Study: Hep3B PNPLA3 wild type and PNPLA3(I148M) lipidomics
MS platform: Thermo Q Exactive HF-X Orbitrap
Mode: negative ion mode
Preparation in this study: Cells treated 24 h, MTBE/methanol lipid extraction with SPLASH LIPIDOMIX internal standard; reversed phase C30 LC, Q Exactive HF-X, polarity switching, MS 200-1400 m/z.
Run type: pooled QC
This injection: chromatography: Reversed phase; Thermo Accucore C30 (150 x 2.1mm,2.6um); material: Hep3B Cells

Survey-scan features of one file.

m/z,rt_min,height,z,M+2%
248.9886,21.06,7.7e4,-,-
248.9360,21.06,7.5e4,-,-
214.4141,21.06,7.5e4,-,-
612.5636,21.06,7.3e4,-,-
572.9244,21.06,6.5e4,-,-
541.4831,21.06,6.4e4,-,-
453.9259,21.06,5.7e4,-,-
444.8905,21.06,4.9e4,-,-
621.4747,21.06,4.5e4,-,-
249.0281,21.08,1.3e5,-,-
407.1685,21.08,6.9e4,-,-
248.7134,21.08,4.2e4,-,-
932.8631,21.11,7.8e4,1,-
947.7834,21.11,7.0e4,-,-
336.9416,21.12,7.3e4,1,-
225.0073,21.14,8.5e4,-,-
215.0046,21.14,6.2e4,-,-
226.9656,21.15,1.8e5,-,-
404.9290,21.15,9.2e4,-,-
239.0922,21.15,7.7e4,-,-
960.8950,21.15,6.0e4,1,-
248.9318,21.15,4.3e4,-,-
211.0971,21.17,6.2e4,-,-
429.1505,21.17,5.9e4,-,-
921.7690,21.17,4.6e4,-,-
922.7721,21.18,4.5e4,-,-
299.0262,21.18,4.2e4,-,-
257.0517,21.18,4.0e4,-,-
266.9323,21.19,5.3e4,-,-
895.7524,21.21,4.1e4,1,-
248.8908,21.24,1.7e5,-,-
879.7654,21.24,9.4e4,-,-
303.9136,21.24,4.3e4,-,-
248.8866,21.25,1.9e5,-,-
400.9091,21.27,1.6e5,-,-
240.9284,21.27,5.4e4,-,-
464.9548,21.27,4.7e4,-,-
396.9676,21.27,4.5e4,-,-
265.9506,21.27,4.4e4,-,-
446.9056,21.28,1.7e5,-,-
514.8928,21.28,1.2e5,-,-
333.9379,21.28,8.9e4,-,-
234.9292,21.28,6.9e4,-,-
376.9037,21.28,5.5e4,-,-
582.8805,21.30,7.3e4,-,-
488.8932,21.30,5.7e4,-,-
453.9260,21.30,5.3e4,1,-
444.8911,21.30,4.8e4,-,-
510.8813,21.31,9.1e4,-,-
604.8714,21.31,7.1e4,-,-
218.8776,21.31,6.0e4,-,-
556.8804,21.31,4.8e4,-,-
512.8785,21.31,4.2e4,-,-
588.8976,21.33,1.9e5,-,-
624.8686,21.33,4.4e4,-,-
462.3226,21.34,5.0e4,-,-
656.8851,21.37,2.0e5,-,-
572.9240,21.37,5.6e4,-,-
504.9364,21.39,2.6e5,1,-
639.5932,21.39,1.1e5,1,-
695.6548,21.39,6.4e4,-,-
640.9116,21.39,4.3e4,-,-
582.5313,21.39,4.2e4,-,-
762.6009,21.40,1.3e5,1,-
793.6293,21.40,9.9e4,1,-
578.8692,21.40,7.6e4,-,-
612.5640,21.40,5.8e4,-,-
813.5979,21.42,3.4e5,1,18
859.5879,21.42,8.3e4,1,-
541.4830,21.42,7.0e4,-,-
742.9224,21.42,3.9e4,-,-
735.5817,21.43,2.4e5,1,38
797.6024,21.43,2.0e5,1,-
715.6133,21.43,7.1e4,1,-
719.5868,21.43,6.7e4,1,-
792.8604,21.43,4.2e4,-,-
569.5146,21.44,6.2e4,-,-
294.9502,21.46,2.4e5,-,-
646.8566,21.46,5.7e4,-,-
674.9344,21.48,5.5e4,-,-
724.8726,21.48,5.3e4,-,-
528.9307,21.48,4.2e4,-,-
206.9421,21.48,4.1e4,-,-
368.8893,21.49,4.1e4,-,-
985.8447,21.52,1.6e5,1,20
336.9417,21.52,4.3e4,-,-
248.9316,21.54,7.0e4,-,-
356.1437,21.54,4.8e4,-,-
506.9816,21.54,4.0e4,-,-
285.2069,21.54,4.0e4,-,-
249.0338,21.55,2.2e5,-,-
248.8907,21.55,1.8e5,-,-
248.9751,21.55,1.7e5,-,-
238.9315,21.55,1.6e5,-,-
386.9395,21.55,8.8e4,-,-
359.0706,21.55,8.2e4,-,-
959.8282,21.55,8.2e4,-,-
407.1686,21.55,7.5e4,-,-
317.9511,21.55,7.4e4,-,-
280.8983,21.55,4.1e4,-,-
248.9405,21.57,9.5e4,-,-
248.9273,21.57,7.4e4,-,-
373.0498,21.57,5.7e4,-,-
430.9279,21.57,5.1e4,-,-
514.4546,21.57,4.1e4,-,-
286.0267,21.58,1.7e5,-,-
308.9160,21.58,7.4e4,-,-
248.9930,21.58,5.6e4,-,-
324.9683,21.58,4.9e4,-,-
536.8838,21.60,2.3e5,-,-
248.8875,21.60,2.0e5,-,-
348.9540,21.60,8.8e4,-,-
460.9432,21.60,6.2e4,-,-
385.9386,21.61,2.7e5,-,-
374.9065,21.61,1.5e5,-,-
442.8940,21.61,1.4e5,-,-
214.4145,21.61,8.1e4,-,-
248.9360,21.61,7.0e4,-,-
723.6857,21.61,5.3e4,-,-
265.9505,21.61,4.1e4,-,-
311.2229,21.61,4.0e4,-,-
457.0776,21.61,3.9e4,-,-
499.4355,21.62,2.6e5,-,-
611.5621,21.62,1.6e5,-,-
367.9604,21.62,7.4e4,-,-
227.0922,21.62,6.6e4,-,-
392.9560,21.62,5.4e4,-,-
672.8598,21.62,5.0e4,-,-
503.9356,21.62,4.9e4,-,-
724.8727,21.62,4.7e4,-,-
352.9879,21.62,4.7e4,-,-
546.9266,21.62,3.9e4,-,-
527.4669,21.64,3.6e5,1,-
504.9363,21.64,3.5e5,1,-
555.4987,21.64,2.5e5,1,-
274.9765,21.64,2.0e5,-,-
736.5850,21.64,9.2e4,-,-
485.4196,21.64,8.9e4,1,-
513.4516,21.64,7.7e4,-,-
401.9252,21.64,6.8e4,-,-
273.9803,21.64,5.7e4,-,-
656.8851,21.65,2.0e5,-,-
249.0283,21.65,1.4e5,-,-
797.6028,21.65,1.1e5,1,-
606.9474,21.65,9.0e4,-,-
410.9510,21.65,6.6e4,-,-
469.9129,21.65,4.7e4,-,-
859.5872,21.65,4.5e4,1,-
538.9594,21.67,1.4e5,-,-
296.8923,21.67,7.5e4,-,-
248.9845,21.67,6.8e4,-,-
473.2824,21.67,4.6e4,-,-
794.6331,21.67,4.3e4,-,-
646.8563,21.67,4.1e4,-,-
300.9021,21.68,4.6e4,-,-
907.7966,21.70,1.1e5,-,-
404.9293,21.73,5.7e4,-,-
362.9411,21.77,7.8e4,-,-
973.8429,21.77,5.1e4,1,-
503.8815,21.79,4.1e4,-,-
565.5563,21.80,1.5e5,-,-
677.6817,21.80,1.4e5,1,-
663.6659,21.80,9.6e4,-,-
249.0353,21.80,7.1e4,-,-
622.6224,21.80,7.1e4,-,-
804.5758,21.80,6.9e4,-,-
498.1531,21.80,6.8e4,1,-
531.4084,21.80,6.2e4,1,-
761.7750,21.80,6.2e4,-,-
636.6379,21.80,5.2e4,-,-
608.6069,21.80,4.7e4,-,-
484.9998,21.82,1.7e5,1,47
691.6972,21.82,1.2e5,1,-
297.1529,21.82,9.0e4,-,-
311.1686,21.83,2.5e5,-,-
334.9971,21.83,2.4e5,1,-
325.1841,21.83,1.9e5,-,-
241.9960,21.83,1.3e5,2,-
705.7129,21.83,1.3e5,1,-
579.5720,21.83,1.1e5,1,-
242.9942,21.83,6.0e4,-,-
392.9559,21.83,5.5e4,-,-
615.5020,21.83,4.9e4,1,-
539.5045,21.83,4.9e4,-,-
265.9506,21.83,4.5e4,-,-
332.9218,21.85,1.4e5,-,-
593.5877,21.85,1.2e5,-,-
733.7442,21.85,9.3e4,1,-
719.7286,21.85,8.6e4,1,-
497.4578,21.85,4.7e4,-,-
803.8226,21.85,4.6e4,-,-
817.8383,21.85,4.5e4,-,-
402.9844,21.86,2.1e5,-,-
559.4398,21.86,8.1e4,-,-
587.4714,21.86,5.5e4,1,-
464.9549,21.86,4.3e4,-,-
1013.8757,21.88,1.3e5,1,-
224.8798,21.88,7.4e4,-,-
582.8800,21.88,6.3e4,-,-
569.4960,21.88,4.2e4,-,-
